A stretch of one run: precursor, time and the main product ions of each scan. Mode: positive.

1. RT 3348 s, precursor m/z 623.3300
361.098: 164
416.409: 53
417.179: 999
433.153: 62
434.191: 82
510.240: 62
511.206: 78
566.320: 87
567.300: 268

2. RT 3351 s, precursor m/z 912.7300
227.163: 999
251.944: 214
255.230: 398
448.353: 199
480.092: 202
489.471: 191
604.197: 217
617.718: 247
693.662: 215
694.470: 196
703.424: 189
705.586: 304
706.483: 490
794.607: 195
849.879: 194
877.664: 201
894.735: 322
895.775: 568

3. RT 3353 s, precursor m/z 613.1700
443.183: 75
444.183: 284
445.187: 240
499.244: 89
500.247: 663
501.250: 999
557.312: 74

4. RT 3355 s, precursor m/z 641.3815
194.952: 718
225.134: 64
267.229: 285
311.329: 57
339.867: 137
354.357: 88
434.187: 99
435.243: 58
447.525: 50
536.554: 50
564.359: 71
569.460: 83
583.449: 67
585.329: 139
605.490: 291
622.977: 378
623.734: 653
624.384: 999

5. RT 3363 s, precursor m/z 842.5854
184.063: 143
311.346: 173
459.371: 126
579.315: 130
636.384: 157
657.546: 226
701.965: 433
702.617: 497
750.291: 202
783.435: 278
784.656: 210
786.152: 248
787.345: 269
806.689: 146
807.527: 234
823.864: 294
824.700: 999
825.696: 211

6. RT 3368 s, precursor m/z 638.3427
393.089: 92
394.093: 71
525.185: 95
526.188: 270
581.245: 141
582.250: 999

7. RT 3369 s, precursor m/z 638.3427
581.267: 155
582.311: 999
621.348: 813

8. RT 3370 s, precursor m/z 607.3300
95.086: 35
223.053: 87
224.057: 76
241.064: 36
279.116: 408
280.120: 528
281.122: 225
297.128: 78
298.130: 84
299.133: 36
336.183: 62
344.092: 56
362.101: 45
363.106: 36
494.194: 35
495.199: 71
551.261: 65
607.326: 999

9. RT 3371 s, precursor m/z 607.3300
241.047: 46
242.037: 41
271.213: 74
272.171: 116
273.187: 82
279.110: 100
280.111: 144
281.073: 65
297.148: 58
298.123: 47
335.185: 159
336.151: 298
337.169: 222
494.217: 77
495.248: 178
550.329: 128
551.350: 999
589.490: 74

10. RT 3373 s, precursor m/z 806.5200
184.011: 106
241.086: 78
370.173: 519
371.163: 50
588.371: 999
589.356: 219

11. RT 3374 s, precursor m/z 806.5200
184.014: 94
241.141: 93
370.149: 521
371.092: 67
588.395: 999
589.387: 200

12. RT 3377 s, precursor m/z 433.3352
85.107: 350
127.074: 471
141.119: 602
148.995: 348
275.121: 999
289.102: 890
293.135: 167
307.283: 175
321.077: 82
377.113: 298
415.418: 222
416.493: 41

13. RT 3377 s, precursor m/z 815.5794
116.969: 276
184.075: 629
195.038: 920
219.176: 999
220.098: 46
233.192: 195
369.220: 58
379.202: 46
415.183: 61
531.225: 66
545.241: 313
563.252: 307
597.378: 59
621.352: 146

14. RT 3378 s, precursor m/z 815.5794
195.006: 120
203.066: 55
219.137: 999
233.152: 303
362.147: 58
524.281: 109
545.217: 61
563.375: 42
574.293: 45
597.462: 64
609.362: 117
621.457: 175
630.536: 69
686.270: 49
742.467: 202
797.918: 84
798.538: 291

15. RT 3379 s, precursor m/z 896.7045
428.294: 226
480.508: 241
545.307: 195
549.521: 304
554.598: 231
557.486: 236
565.612: 200
601.289: 332
605.366: 250
610.378: 320
631.583: 246
635.667: 263
657.409: 460
658.367: 419
706.587: 259
825.624: 194
840.403: 225
878.716: 999

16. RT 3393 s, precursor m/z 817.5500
95.011: 56
166.881: 61
179.106: 85
184.075: 639
185.080: 80
195.037: 106
219.176: 999
220.180: 91
222.865: 54
285.161: 56
310.312: 120
318.318: 57
352.900: 57
357.855: 67
387.097: 67
585.576: 55
655.114: 53
774.462: 70

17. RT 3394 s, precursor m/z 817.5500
184.033: 99
219.157: 999
220.174: 302
233.164: 104
234.157: 69
235.243: 62
526.378: 128
576.316: 219
611.372: 93
632.440: 433
676.714: 90
687.710: 94
688.479: 437
743.387: 120
744.488: 329
782.716: 174
799.580: 256
800.632: 402

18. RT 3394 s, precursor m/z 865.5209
147.118: 66
175.017: 43
181.028: 346
211.207: 40
227.049: 52
283.112: 119
313.123: 571
369.186: 375
391.228: 374
487.132: 160
523.323: 86
543.196: 999
579.386: 727
599.259: 674
655.321: 128

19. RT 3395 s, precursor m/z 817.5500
184.153: 110
219.169: 999
220.162: 319
233.236: 83
311.300: 83
508.401: 89
560.407: 94
561.411: 144
576.288: 295
631.236: 102
632.465: 340
687.842: 141
688.501: 578
744.403: 651
782.765: 158
798.962: 83
799.895: 243
800.733: 374

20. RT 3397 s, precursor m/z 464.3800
282.248: 52
339.408: 46
364.439: 47
376.424: 45
390.421: 43
408.384: 215
409.788: 45
417.418: 144
419.480: 102
428.526: 41
432.747: 44
435.372: 44
436.533: 387
446.461: 999
447.372: 558

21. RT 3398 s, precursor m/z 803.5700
219.176: 999
220.179: 765
221.183: 158

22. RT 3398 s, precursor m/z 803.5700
203.138: 62
204.075: 51
219.133: 999
220.115: 757
221.116: 218
561.180: 55
729.631: 50
730.458: 122
785.045: 49
786.388: 563

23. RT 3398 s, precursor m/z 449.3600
85.102: 310
99.133: 201
100.064: 187
141.064: 758
142.076: 583
143.101: 162
148.961: 53
149.981: 51
289.131: 355
290.171: 999
291.147: 724
307.294: 73
308.189: 315
309.184: 359
377.441: 70
393.279: 41
431.501: 208

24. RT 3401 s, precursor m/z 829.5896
203.137: 66
219.069: 999
311.316: 66
811.724: 73

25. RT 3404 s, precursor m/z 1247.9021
627.403: 25
775.192: 34
805.582: 147
806.657: 46
845.514: 18
901.438: 12
938.776: 20
941.415: 20
953.951: 15
969.638: 44
970.807: 26
1029.807: 11
1191.366: 41
1192.075: 23
1193.103: 33
1219.883: 15
1230.953: 14
1247.914: 999

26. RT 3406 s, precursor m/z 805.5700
116.969: 96
142.986: 55
152.008: 251
184.073: 81
195.037: 276
208.828: 46
219.176: 499
220.179: 313
221.181: 109
222.185: 92
241.158: 116
370.177: 999
445.870: 50
495.274: 53
588.343: 657
605.510: 52
643.714: 53
746.812: 59

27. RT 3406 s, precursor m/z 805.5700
219.095: 162
220.129: 215
221.098: 115
241.080: 85
370.152: 512
588.337: 999
787.727: 52
788.527: 100

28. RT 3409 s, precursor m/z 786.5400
184.006: 999
184.825: 60
311.356: 61
568.468: 102
645.486: 115
730.388: 87
751.619: 74
768.502: 161
769.546: 166

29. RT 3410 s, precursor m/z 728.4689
184.126: 149
339.254: 120
365.448: 124
367.430: 117
390.258: 999
399.373: 97
433.357: 87
565.560: 239
587.585: 407
650.816: 94
656.529: 90
665.583: 180
669.660: 86
672.415: 103
684.577: 82
693.545: 631
710.759: 645
711.654: 631

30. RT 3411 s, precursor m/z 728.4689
184.097: 120
339.380: 183
365.275: 72
390.282: 980
399.246: 107
441.529: 136
446.329: 100
447.353: 120
579.832: 95
587.570: 368
665.541: 135
669.311: 168
672.530: 158
683.524: 87
693.505: 710
710.059: 121
710.790: 475
711.603: 999

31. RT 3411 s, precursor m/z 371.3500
116.969: 121
129.056: 42
195.038: 999
268.952: 66
310.999: 87
329.010: 122

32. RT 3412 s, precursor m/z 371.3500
111.069: 47
129.076: 268
147.041: 194
195.033: 205
241.124: 306
259.141: 999
294.985: 63
299.305: 274
311.022: 51
328.973: 628
330.036: 52
353.249: 912
354.223: 66
355.063: 458

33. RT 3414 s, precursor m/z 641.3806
194.937: 999
267.322: 110
281.174: 41
339.854: 72
480.453: 52
577.721: 47
578.578: 45
605.763: 44
622.847: 55
623.659: 291
624.395: 276
625.288: 78

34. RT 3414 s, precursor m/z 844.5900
90.984: 54
95.086: 58
105.966: 55
163.112: 94
184.074: 239
191.144: 131
219.176: 999
223.135: 160
311.296: 73
352.152: 100
408.217: 216
458.196: 126
514.259: 222
557.451: 55
570.320: 210
620.303: 170
676.366: 233
732.426: 265

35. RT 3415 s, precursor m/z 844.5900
563.484: 84
626.574: 80
732.523: 215
781.613: 46
788.464: 999
825.839: 49
826.941: 74

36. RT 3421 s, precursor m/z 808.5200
152.008: 82
153.012: 8
184.075: 27
219.176: 44
220.180: 25
241.158: 36
242.162: 24
370.177: 163
371.180: 140
372.183: 29
588.347: 52
589.349: 151
590.353: 72
808.521: 999

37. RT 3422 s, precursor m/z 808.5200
241.119: 70
242.110: 41
370.174: 447
371.181: 350
372.158: 55
588.430: 432
589.384: 999
590.360: 290
808.531: 398

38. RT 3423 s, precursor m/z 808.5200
241.109: 65
242.093: 42
370.161: 435
371.173: 353
372.168: 44
588.394: 442
589.382: 999
590.361: 277

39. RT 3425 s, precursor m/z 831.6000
203.145: 55
219.120: 999
220.148: 704
221.183: 231
394.259: 146
395.215: 54
606.425: 63
607.358: 115
612.403: 285
613.355: 710
702.502: 80
771.561: 275
775.653: 76
796.976: 57
813.241: 76
813.928: 139
814.657: 73
819.992: 70

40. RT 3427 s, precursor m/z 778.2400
281.165: 123
282.990: 68
355.068: 118
357.108: 113
371.116: 139
372.119: 92
373.224: 126
390.254: 135
391.300: 70
429.175: 89
431.176: 156
445.131: 97
447.152: 170
503.234: 131
504.223: 88
505.136: 385
521.253: 96
743.167: 999

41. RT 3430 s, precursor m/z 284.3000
102.139: 31
122.128: 29
151.191: 40
158.175: 78
167.219: 33
172.214: 52
199.202: 33
214.264: 30
224.259: 29
230.274: 30
242.158: 32
247.246: 69
248.215: 175
249.198: 328
256.227: 89
266.276: 326
267.218: 674
284.303: 999

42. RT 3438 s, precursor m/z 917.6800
283.349: 431
311.378: 753
370.371: 248
397.370: 223
469.329: 553
470.423: 999
471.394: 525
562.703: 281
622.489: 186
635.528: 374
659.478: 371
685.406: 220
835.704: 203
859.818: 232
882.844: 230
889.312: 641
899.568: 786
900.462: 724

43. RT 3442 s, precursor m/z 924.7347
311.259: 562
345.183: 531
488.228: 347
492.374: 775
539.769: 830
579.406: 360
642.198: 341
663.379: 897
683.210: 341
688.838: 650
706.534: 999
866.660: 549
867.879: 605
868.790: 458
871.829: 551
889.593: 487
905.651: 649
907.783: 715

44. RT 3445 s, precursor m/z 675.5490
184.069: 999
657.657: 129

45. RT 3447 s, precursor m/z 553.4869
409.371: 94
463.429: 114
481.462: 999
535.491: 396

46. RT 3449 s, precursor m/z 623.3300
117.011: 111
147.022: 20
147.118: 73
148.121: 51
165.033: 25
244.999: 64
296.114: 24
321.030: 27
353.191: 21
361.100: 34
377.095: 36
378.095: 46
379.098: 24
417.160: 47
433.157: 226
434.160: 383
435.162: 182
623.321: 999

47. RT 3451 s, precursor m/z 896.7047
283.314: 196
311.252: 200
385.035: 121
488.433: 178
528.369: 163
597.613: 135
604.511: 254
645.949: 198
678.451: 999
688.649: 150
714.779: 145
721.979: 153
768.666: 212
798.889: 146
840.426: 496
860.493: 236
878.716: 198
879.876: 201

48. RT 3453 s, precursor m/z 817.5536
179.065: 47
203.100: 55
219.113: 999
576.179: 119
632.248: 126
688.297: 312
743.752: 166
744.487: 519

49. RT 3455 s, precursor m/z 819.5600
163.113: 68
179.108: 82
184.075: 352
219.176: 999
220.179: 728
221.182: 164

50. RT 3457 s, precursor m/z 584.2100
237.081: 999
238.082: 320
239.078: 530
311.100: 55
313.098: 65

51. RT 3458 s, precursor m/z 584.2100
237.032: 164
238.050: 71
239.007: 120
373.084: 44
535.089: 999

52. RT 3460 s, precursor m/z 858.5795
133.086: 63
184.075: 999
195.037: 164
219.176: 59
220.178: 43
283.265: 145
311.296: 329
312.300: 105
410.401: 43
576.031: 114

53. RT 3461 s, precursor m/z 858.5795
184.049: 341
283.310: 272
311.338: 547
598.692: 233
620.029: 301
621.100: 177
709.329: 237
745.637: 147
795.876: 163
798.919: 486
799.921: 162
801.725: 343
802.594: 477
823.668: 504
832.222: 270
840.043: 385
840.669: 741
841.690: 999

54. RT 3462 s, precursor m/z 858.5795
283.296: 199
311.332: 212
312.326: 277
381.454: 223
620.028: 279
641.510: 162
732.370: 170
746.445: 224
795.749: 179
798.882: 346
799.717: 304
800.670: 156
801.783: 434
802.644: 742
823.686: 385
827.673: 189
840.522: 999
841.712: 841

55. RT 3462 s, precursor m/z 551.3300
282.281: 72
296.297: 52
299.308: 84
313.323: 70
383.144: 152
439.206: 999
495.270: 462
551.333: 58

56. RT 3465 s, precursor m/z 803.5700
184.075: 98
219.176: 999
220.179: 812
221.182: 143
639.288: 82
796.440: 45

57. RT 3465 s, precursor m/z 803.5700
203.072: 54
204.105: 43
219.177: 999
220.162: 853
221.154: 224
729.684: 55
730.514: 133
785.679: 210
786.630: 546

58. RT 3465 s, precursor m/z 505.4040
207.201: 63
235.071: 57
251.193: 96
276.015: 52
281.209: 86
323.397: 74
347.426: 82
403.474: 126
417.447: 207
418.155: 73
433.475: 211
434.524: 122
447.495: 78
460.460: 69
487.586: 999
488.429: 742
489.295: 119
496.572: 158

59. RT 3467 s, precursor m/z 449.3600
85.105: 254
99.054: 211
141.087: 638
142.068: 551
143.122: 151
148.975: 109
150.059: 43
289.116: 384
290.218: 900
291.140: 999
307.262: 53
308.197: 219
309.152: 241
430.807: 96
431.456: 253

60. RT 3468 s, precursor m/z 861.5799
219.111: 85
552.349: 504
620.246: 215
676.286: 202
770.528: 999
798.538: 88
844.591: 50

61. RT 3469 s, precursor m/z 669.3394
277.311: 122
295.230: 924
308.252: 51
339.948: 447
623.309: 40
624.445: 70
650.458: 99
651.716: 403
652.375: 999
652.989: 43

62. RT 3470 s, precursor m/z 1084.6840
360.283: 169
521.585: 104
605.613: 121
646.502: 98
668.982: 108
680.076: 121
853.436: 307
902.845: 103
922.129: 115
971.467: 174
991.361: 106
1011.206: 106
1011.808: 564
1024.328: 132
1052.966: 110
1066.439: 99
1067.734: 999
1072.246: 177

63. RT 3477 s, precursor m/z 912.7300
297.267: 107
384.355: 136
509.525: 119
535.595: 145
581.319: 209
589.441: 122
680.031: 109
694.509: 281
706.527: 122
721.507: 471
722.625: 134
824.620: 255
852.580: 132
854.603: 210
867.876: 146
877.827: 199
894.780: 184
912.724: 999

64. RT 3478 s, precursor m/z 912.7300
215.836: 383
289.355: 463
381.211: 405
519.242: 413
580.198: 445
600.596: 490
652.606: 526
692.451: 668
693.675: 359
694.510: 742
712.933: 635
737.888: 383
755.472: 375
785.996: 378
853.891: 584
856.720: 347
876.794: 475
895.776: 999

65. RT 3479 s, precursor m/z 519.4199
179.201: 49
254.276: 86
255.290: 47
281.300: 97
393.416: 50
414.309: 79
429.668: 49
447.415: 226
459.489: 55
463.466: 126
465.528: 57
477.442: 87
500.573: 62
501.554: 999
502.459: 175

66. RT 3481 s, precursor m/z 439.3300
149.097: 105
177.092: 78
205.160: 21
233.156: 28
234.163: 25
327.198: 67
383.146: 38
383.261: 435
439.325: 999

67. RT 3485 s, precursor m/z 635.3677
161.080: 62
187.039: 43
225.045: 196
243.081: 122
253.106: 230
281.125: 42
309.179: 42
337.224: 171
365.262: 52
429.233: 999
430.170: 63
579.365: 242
617.549: 50

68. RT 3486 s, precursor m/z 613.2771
239.185: 312
339.983: 179
500.325: 87
501.336: 58
555.437: 113
556.374: 999
557.364: 739
596.142: 915

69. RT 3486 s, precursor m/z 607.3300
223.054: 50
224.057: 37
241.065: 30
242.068: 26
279.117: 257
280.120: 319
281.123: 181
297.127: 35
298.131: 57
299.133: 38
336.183: 34
337.186: 35
343.088: 26
344.091: 37
400.156: 26
495.200: 45
551.263: 43
607.327: 999

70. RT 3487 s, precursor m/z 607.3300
223.018: 213
241.020: 372
242.017: 269
272.187: 181
279.084: 912
280.090: 912
281.088: 282
297.096: 373
298.100: 390
335.162: 359
336.173: 550
337.232: 318
354.190: 194
493.196: 184
494.220: 739
495.191: 481
550.291: 790
551.271: 999

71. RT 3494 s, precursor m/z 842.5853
184.104: 142
259.275: 122
303.221: 132
311.326: 179
571.433: 95
620.406: 104
625.517: 92
701.740: 137
769.803: 105
783.667: 132
784.643: 109
786.653: 363
787.469: 724
806.856: 123
807.700: 531
812.425: 91
824.544: 999
825.727: 549

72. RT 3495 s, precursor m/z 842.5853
184.117: 354
259.270: 158
303.230: 214
311.310: 267
579.535: 249
673.795: 165
712.623: 108
731.525: 161
741.648: 107
783.713: 128
784.579: 206
785.631: 217
786.668: 399
787.357: 909
806.712: 195
807.739: 427
824.418: 999
825.714: 503

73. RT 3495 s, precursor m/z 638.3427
393.091: 90
394.092: 75
525.185: 66
526.187: 255
581.247: 143
582.251: 999

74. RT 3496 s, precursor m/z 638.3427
430.199: 50
431.155: 54
581.289: 179
582.287: 999
621.327: 375

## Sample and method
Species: Mus musculus
Instrument: LTQ Orbitrap Velos
Preparation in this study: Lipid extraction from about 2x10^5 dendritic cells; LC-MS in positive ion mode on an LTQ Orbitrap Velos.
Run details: material: dendritic cells; method: lipidomics, positive mode, LTQ Orbitrap Velos; treatment: West Nile virus wild type (WNV-NY); time: 24 h
Study: Mouse dendritic cell lipidome response to wild-type West Nile virus (WNV-NY)
